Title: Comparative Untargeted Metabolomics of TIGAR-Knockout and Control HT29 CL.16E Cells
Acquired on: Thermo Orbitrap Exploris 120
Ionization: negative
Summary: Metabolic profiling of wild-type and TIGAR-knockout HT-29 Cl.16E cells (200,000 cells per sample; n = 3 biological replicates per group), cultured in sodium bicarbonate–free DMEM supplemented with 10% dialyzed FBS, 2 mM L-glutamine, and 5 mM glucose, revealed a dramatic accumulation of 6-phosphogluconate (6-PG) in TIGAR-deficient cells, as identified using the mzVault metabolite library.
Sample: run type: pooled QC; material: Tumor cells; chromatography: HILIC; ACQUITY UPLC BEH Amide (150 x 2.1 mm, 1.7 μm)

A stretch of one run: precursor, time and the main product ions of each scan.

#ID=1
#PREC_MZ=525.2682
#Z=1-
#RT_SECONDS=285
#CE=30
MZ        I(rel)
202.0552  6
202.0788  100
203.0867  54
308.0330  4
//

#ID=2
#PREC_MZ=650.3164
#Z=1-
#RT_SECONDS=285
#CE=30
MZ        I(rel)
201.0706  5
202.0788  100
202.1021  5
203.0862  49
//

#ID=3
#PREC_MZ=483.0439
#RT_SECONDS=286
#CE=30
MZ        I(rel)
78.9587   13
201.0698  4
202.0788  100
203.0863  51
215.9472  18
272.9579  5
408.0110  8
//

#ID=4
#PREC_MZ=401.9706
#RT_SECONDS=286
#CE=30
MZ        I(rel)
99.9258   4
100.9335  5
201.0718  5
202.0788  100
202.1022  6
203.0864  61
//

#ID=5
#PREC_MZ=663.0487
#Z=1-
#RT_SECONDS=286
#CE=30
MZ        I(rel)
78.9590   39
96.9697   17
111.0201  23
158.9254  34
174.9805  11
201.0710  4
202.0554  5
202.0788  100
202.1021  5
203.0859  50
235.0029  8
272.9566  20
290.9659  4
305.0182  11
323.0286  30
335.0658  7
346.0547  21
384.9859  18
397.0200  23
402.9939  40
408.0108  25
//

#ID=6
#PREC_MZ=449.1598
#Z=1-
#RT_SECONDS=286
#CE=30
MZ        I(rel)
201.0709  5
202.0550  5
202.0788  100
203.0865  50
228.0997  8
249.1239  6
267.1363  5
//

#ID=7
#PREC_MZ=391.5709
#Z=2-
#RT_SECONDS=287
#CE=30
MZ        I(rel)
96.9696   20
158.9262  7
176.9364  9
201.0716  6
202.0788  72
203.0860  40
212.0828  27
255.0889  100
256.0921  12
346.0550  53
347.0570  4
408.0130  10
528.0565  8
//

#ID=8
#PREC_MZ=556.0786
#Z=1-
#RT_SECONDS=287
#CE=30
MZ        I(rel)
78.9591   5
160.0071  16
202.0788  36
203.0865  19
205.0230  6
207.0388  29
219.0385  6
221.0545  4
224.0007  4
224.0680  10
246.0494  38
247.0315  16
253.0257  14
265.0442  43
278.0211  6
279.0054  35
280.0378  20
281.0196  18
297.0160  100
298.0174  6
299.0317  73
312.0096  15
326.0425  7
331.0051  7
408.0124  4
538.0670  4
556.0711  4
//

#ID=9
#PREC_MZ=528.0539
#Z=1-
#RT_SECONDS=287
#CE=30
MZ        I(rel)
78.9590   19
96.9699   12
158.9259  7
176.9365  8
201.0710  5
202.0788  100
203.0866  55
272.9584  6
346.0545  26
408.0117  7
//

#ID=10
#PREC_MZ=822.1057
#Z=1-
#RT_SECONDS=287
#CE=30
MZ        I(rel)
201.0706  5
202.0788  100
203.0863  52
256.9025  5
328.9257  7
346.0544  14
463.9756  19
505.9889  62
506.9954  5
//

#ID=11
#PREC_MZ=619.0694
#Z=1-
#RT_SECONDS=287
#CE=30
MZ        I(rel)
78.9591   6
158.9253  30
201.0721  4
202.0788  75
203.0859  38
282.0388  44
362.0048  10
380.0149  100
381.0199  4
479.0490  6
//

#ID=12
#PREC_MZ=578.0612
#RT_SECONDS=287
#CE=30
MZ        I(rel)
180.0786  8
202.0788  100
203.0869  51
207.0389  4
224.0682  26
258.0557  6
279.0064  7
297.0157  13
299.0329  10
321.0117  5
//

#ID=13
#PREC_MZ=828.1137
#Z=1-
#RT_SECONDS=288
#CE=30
MZ        I(rel)
134.0475  7
201.0716  5
202.0788  100
203.0861  51
511.9952  11
//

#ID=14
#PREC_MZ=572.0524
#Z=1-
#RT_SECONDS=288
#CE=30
MZ        I(rel)
201.0708  5
202.0788  100
203.0858  52
223.0130  7
312.9904  5
//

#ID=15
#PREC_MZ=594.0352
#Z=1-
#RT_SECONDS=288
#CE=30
MZ        I(rel)
201.0726  7
202.0788  100
203.0858  49
224.0678  4
//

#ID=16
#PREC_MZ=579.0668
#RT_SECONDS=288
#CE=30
MZ        I(rel)
169.0617  5
195.0413  5
202.0788  100
203.0860  55
224.0675  4
241.0466  6
//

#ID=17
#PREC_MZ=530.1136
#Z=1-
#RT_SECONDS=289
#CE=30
MZ        I(rel)
201.0706  6
202.0788  100
203.0863  51
//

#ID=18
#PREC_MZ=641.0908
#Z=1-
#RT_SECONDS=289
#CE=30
MZ        I(rel)
94.9973   4
201.0709  5
202.0788  100
203.0865  50
401.9978  6
//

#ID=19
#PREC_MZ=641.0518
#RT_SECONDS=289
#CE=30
MZ        I(rel)
201.0706  5
202.0788  100
203.0863  47
401.9964  5
//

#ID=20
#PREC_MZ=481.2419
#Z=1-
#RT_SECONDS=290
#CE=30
MZ        I(rel)
201.0706  5
202.0788  100
203.0864  56
//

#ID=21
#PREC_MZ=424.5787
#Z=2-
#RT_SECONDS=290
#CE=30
MZ        I(rel)
201.0729  7
202.0788  100
203.0866  45
//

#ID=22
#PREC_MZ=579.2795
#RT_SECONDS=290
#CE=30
MZ        I(rel)
141.0673  4
169.0614  4
201.0699  4
202.0788  100
203.0858  50
241.0465  5
253.0477  4
//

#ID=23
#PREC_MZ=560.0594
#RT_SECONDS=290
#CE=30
MZ        I(rel)
201.0726  4
202.0554  6
202.0788  100
203.0860  46
254.9907  28
//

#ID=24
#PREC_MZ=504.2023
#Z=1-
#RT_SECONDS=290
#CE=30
MZ        I(rel)
201.0715  6
202.0553  6
202.0788  100
203.0862  52
239.1053  5
//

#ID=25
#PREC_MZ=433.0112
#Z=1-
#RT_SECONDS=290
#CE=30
MZ        I(rel)
94.9808   5
133.0145  15
172.9601  4
174.9703  5
192.9820  6
201.0707  8
202.0788  100
202.1021  7
203.0862  52
276.9767  5
//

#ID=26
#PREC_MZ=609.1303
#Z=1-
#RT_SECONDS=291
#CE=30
MZ        I(rel)
202.0788  100
202.1019  5
203.0864  48
304.0622  5
//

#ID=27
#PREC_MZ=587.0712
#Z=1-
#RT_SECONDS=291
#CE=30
MZ        I(rel)
201.0704  5
202.0551  7
202.0788  100
202.1020  5
203.0865  51
254.9911  5
//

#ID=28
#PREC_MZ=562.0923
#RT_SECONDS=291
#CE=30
MZ        I(rel)
201.0710  6
202.0788  100
203.0863  49
224.0677  8
225.0503  7
253.0467  12
//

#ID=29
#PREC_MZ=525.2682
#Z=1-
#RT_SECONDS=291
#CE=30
MZ        I(rel)
201.0713  5
202.0788  100
203.0860  50
//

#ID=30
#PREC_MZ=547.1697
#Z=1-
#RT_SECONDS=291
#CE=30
MZ        I(rel)
201.0705  5
202.0788  100
203.0864  61
367.1051  52
//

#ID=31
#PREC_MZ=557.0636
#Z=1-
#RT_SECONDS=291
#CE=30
MZ        I(rel)
201.0706  6
202.0788  100
202.1021  5
203.0863  50
297.0175  10
299.0317  12
326.0435  7
//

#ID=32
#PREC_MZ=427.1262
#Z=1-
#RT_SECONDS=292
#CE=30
MZ        I(rel)
113.0248  7
157.0309  5
201.0714  4
202.0788  100
203.0863  48
277.0730  6
427.1289  9
//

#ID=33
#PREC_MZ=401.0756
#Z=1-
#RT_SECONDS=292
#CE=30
MZ        I(rel)
160.9914  4
201.0728  5
202.0788  100
202.1020  6
203.0859  56
221.0130  15
//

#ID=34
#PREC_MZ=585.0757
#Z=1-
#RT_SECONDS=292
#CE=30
MZ        I(rel)
78.9594   7
96.9698   6
202.0552  7
202.0788  100
202.1019  5
203.0864  54
346.0562  7
408.0115  10
//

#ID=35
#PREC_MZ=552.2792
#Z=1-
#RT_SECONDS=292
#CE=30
MZ        I(rel)
74.0249   5
128.0353  5
141.0673  7
182.0931  4
195.0777  5
197.0932  4
200.1042  11
201.0708  9
202.0788  100
202.1019  6
203.0861  55
212.1057  5
225.0530  6
242.0799  6
246.0502  7
249.0508  4
268.1299  5
282.7909  4
326.0433  5
342.1772  4
//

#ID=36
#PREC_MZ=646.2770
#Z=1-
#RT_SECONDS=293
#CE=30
MZ        I(rel)
202.0788  100
203.0861  54
//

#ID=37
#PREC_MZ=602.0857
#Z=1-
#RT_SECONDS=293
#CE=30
MZ        I(rel)
202.0788  100
203.0862  50
293.0383  5
325.0116  9
//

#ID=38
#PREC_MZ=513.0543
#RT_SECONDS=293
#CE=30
MZ        I(rel)
78.9595   7
201.0709  4
202.0788  100
203.0865  46
346.0578  7
//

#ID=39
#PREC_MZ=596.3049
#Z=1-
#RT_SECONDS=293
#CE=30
MZ        I(rel)
201.0706  6
202.0788  100
202.1020  6
203.0861  50
//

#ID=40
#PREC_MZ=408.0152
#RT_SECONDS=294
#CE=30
MZ        I(rel)
112.9376  8
119.0170  5
143.0470  4
202.0552  6
202.0788  100
203.0856  55
294.0726  5
328.0581  57
329.0610  5
//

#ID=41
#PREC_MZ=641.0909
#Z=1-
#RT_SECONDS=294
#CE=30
MZ        I(rel)
94.9975   4
97.0036   4
173.0244  4
202.0788  100
202.1023  6
203.0864  55
//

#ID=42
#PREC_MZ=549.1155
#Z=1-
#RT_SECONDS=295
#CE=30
MZ        I(rel)
143.0462  6
202.0788  100
202.1020  6
203.0861  50
228.0989  8
//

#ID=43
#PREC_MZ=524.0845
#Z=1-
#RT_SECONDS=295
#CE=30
MZ        I(rel)
113.0359  4
160.0076  7
195.0406  4
201.0706  5
202.0788  100
203.0857  47
213.0527  5
225.0511  18
//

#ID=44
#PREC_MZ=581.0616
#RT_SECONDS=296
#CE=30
MZ        I(rel)
128.0357  6
165.0677  5
196.0258  5
201.0703  5
202.0788  100
203.0862  55
209.0580  4
225.0519  14
227.0675  6
253.0466  24
271.0573  7
297.0157  5
303.0305  5
//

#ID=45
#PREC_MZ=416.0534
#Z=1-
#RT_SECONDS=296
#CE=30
MZ        I(rel)
78.9592   8
128.0355  7
183.0186  7
200.9365  12
201.0710  6
202.0788  100
203.0862  52
254.0549  9
266.0550  16
269.0008  5
297.0869  4
310.0450  23
344.0318  66
345.0368  4
370.9681  6
//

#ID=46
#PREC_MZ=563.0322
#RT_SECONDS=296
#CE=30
MZ        I(rel)
201.0701  5
202.0788  100
203.0860  49
224.0673  5
225.0516  6
253.0460  6
272.9570  5
384.9814  9
//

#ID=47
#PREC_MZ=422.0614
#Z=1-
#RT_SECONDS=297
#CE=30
MZ        I(rel)
201.0706  8
202.0788  100
203.0862  50
//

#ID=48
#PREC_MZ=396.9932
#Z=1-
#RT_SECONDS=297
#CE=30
MZ        I(rel)
201.0712  6
202.0788  100
203.0865  52
271.0318  15
//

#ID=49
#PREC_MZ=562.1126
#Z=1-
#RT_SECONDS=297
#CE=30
MZ        I(rel)
143.0466  7
151.0514  5
201.0710  6
202.0788  100
203.0862  51
222.0517  4
224.0680  7
225.0516  7
253.0462  7
272.9574  5
384.9832  7
//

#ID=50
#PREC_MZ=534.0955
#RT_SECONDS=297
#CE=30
MZ        I(rel)
201.0713  6
202.0788  100
203.0862  47
224.0688  7
225.0516  6
//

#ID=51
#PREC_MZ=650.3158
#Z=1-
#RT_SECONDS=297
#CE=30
MZ        I(rel)
201.0714  4
202.0788  100
203.0864  47
212.1046  6
271.1434  5
326.0443  6
650.3147  5
//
